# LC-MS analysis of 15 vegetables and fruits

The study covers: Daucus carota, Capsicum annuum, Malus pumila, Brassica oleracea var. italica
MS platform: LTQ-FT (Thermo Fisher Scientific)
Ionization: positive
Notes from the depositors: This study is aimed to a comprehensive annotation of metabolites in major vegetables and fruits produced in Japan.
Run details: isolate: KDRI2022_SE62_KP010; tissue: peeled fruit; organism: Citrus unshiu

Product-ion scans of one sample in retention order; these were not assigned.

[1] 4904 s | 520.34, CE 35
{183.98; 1000 | 502.45; 603}

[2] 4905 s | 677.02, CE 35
{640.96; 1000 | 617.03; 710 | 659.48; 657 | 603.30; 619 | 505.59; 530 | 297.40; 480 | 645.12; 459 | 550.68; 440 | 602.44; 438 | 515.24; 405 | 361.15; 395 | 576.10; 385 | 401.42; 382 | 515.99; 379 | 322.19; 375 | 497.34; 363 | 658.52; 358 | 364.99; 348 | 611.18; 331 | 587.19; 317 | 299.18; 307 | 517.77; 298 | 405.34; 284 | 377.57; 277 | 339.86; 276 | 519.47; 270 | 269.18; 265 | 473.07; 262}

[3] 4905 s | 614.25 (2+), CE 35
{573.36; 1000 | 597.34; 887 | 572.34; 866 | 580.77; 678 | 596.10; 649 | 457.30; 568 | 474.40; 483 | 581.54; 435 | 595.23; 416 | 462.68; 381 | 509.93; 354 | 590.84; 303 | 219.71; 289 | 465.58; 289 | 377.31; 287 | 180.96; 273 | 415.30; 267 | 511.44; 265 | 357.24; 250 | 194.94; 246 | 398.90; 244 | 593.56; 242 | 310.27; 241 | 236.83; 241 | 398.18; 233 | 539.81; 231 | 582.65; 219 | 427.59; 219}

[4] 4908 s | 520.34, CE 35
{183.99; 1000 | 502.37; 630}

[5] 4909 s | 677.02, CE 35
{603.49; 1000 | 340.12; 819 | 658.42; 709 | 659.50; 640 | 641.63; 620 | 617.00; 540 | 322.21; 489 | 602.22; 418 | 654.25; 397 | 503.38; 395 | 383.33; 375 | 568.53; 361 | 472.41; 355 | 660.18; 345 | 501.45; 343 | 323.23; 312 | 591.51; 310 | 505.64; 293 | 640.29; 286 | 333.43; 284 | 357.27; 280 | 648.50; 271 | 206.32; 265 | 342.99; 264 | 574.33; 264 | 589.67; 262 | 485.48; 256 | 309.31; 256}

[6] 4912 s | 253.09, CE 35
{150.97; 1000 | 235.11; 793 | 253.09; 585 | 126.98; 337 | 225.05; 192 | 206.98; 167 | 216.97; 141 | 238.17; 132 | 179.04; 118 | 197.08; 112 | 151.94; 97 | 225.69; 87 | 128.92; 85 | 210.65; 76 | 146.98; 74 | 122.95; 73 | 193.06; 66 | 166.96; 64 | 125.02; 63 | 189.02; 53 | 154.94; 52 | 108.93; 49 | 102.84; 48 | 181.12; 43 | 137.07; 37 | 138.96; 37 | 185.02; 37 | 251.22; 36}

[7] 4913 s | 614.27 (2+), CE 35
{573.37; 1000 | 596.27; 686 | 572.51; 469 | 554.77; 392 | 540.52; 351 | 796.22; 319 | 571.86; 293 | 576.04; 268 | 555.39; 231 | 423.12; 215 | 524.58; 192 | 357.17; 184 | 587.03; 171 | 305.38; 168 | 368.75; 166 | 595.52; 158 | 367.05; 152 | 578.08; 151 | 455.56; 146 | 564.58; 145 | 567.52; 143 | 590.73; 141 | 559.21; 117 | 267.85; 107 | 528.84; 107 | 181.14; 101 | 240.08; 101 | 392.24; 98}

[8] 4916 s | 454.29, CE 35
{313.28; 1000 | 436.45; 70 | 408.27; 51 | 435.73; 44 | 418.91; 23 | 394.21; 22}

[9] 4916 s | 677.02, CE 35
{658.02; 1000 | 659.44; 585 | 490.10; 500 | 619.34; 471 | 492.03; 469 | 588.50; 436 | 258.14; 379 | 489.33; 367 | 639.73; 333 | 314.03; 326 | 623.21; 321 | 382.82; 294 | 389.32; 288 | 487.49; 284 | 491.10; 271 | 448.32; 268 | 632.49; 265 | 574.04; 247 | 415.47; 244 | 591.39; 241 | 325.00; 241 | 653.06; 241 | 375.33; 230 | 462.06; 226 | 501.60; 208 | 579.60; 199 | 658.78; 190 | 200.83; 183}

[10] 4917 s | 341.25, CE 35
{325.27; 1000 | 324.43; 108 | 307.18; 69 | 247.26; 34}

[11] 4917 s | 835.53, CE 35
{497.37; 1000 | 817.50; 934 | 816.47; 491 | 558.43; 421 | 634.77; 409 | 686.83; 400 | 524.85; 376 | 498.68; 331 | 659.64; 316 | 298.25; 309 | 735.65; 302 | 605.64; 259 | 529.77; 221 | 799.99; 213 | 295.16; 195 | 473.45; 190 | 775.64; 176 | 555.30; 175 | 593.30; 165 | 789.26; 162 | 589.16; 161 | 603.30; 159 | 651.37; 156 | 609.24; 154 | 705.47; 142 | 663.28; 142 | 675.43; 141 | 520.55; 137}

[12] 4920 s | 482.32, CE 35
{464.37; 1000 | 184.09; 397}
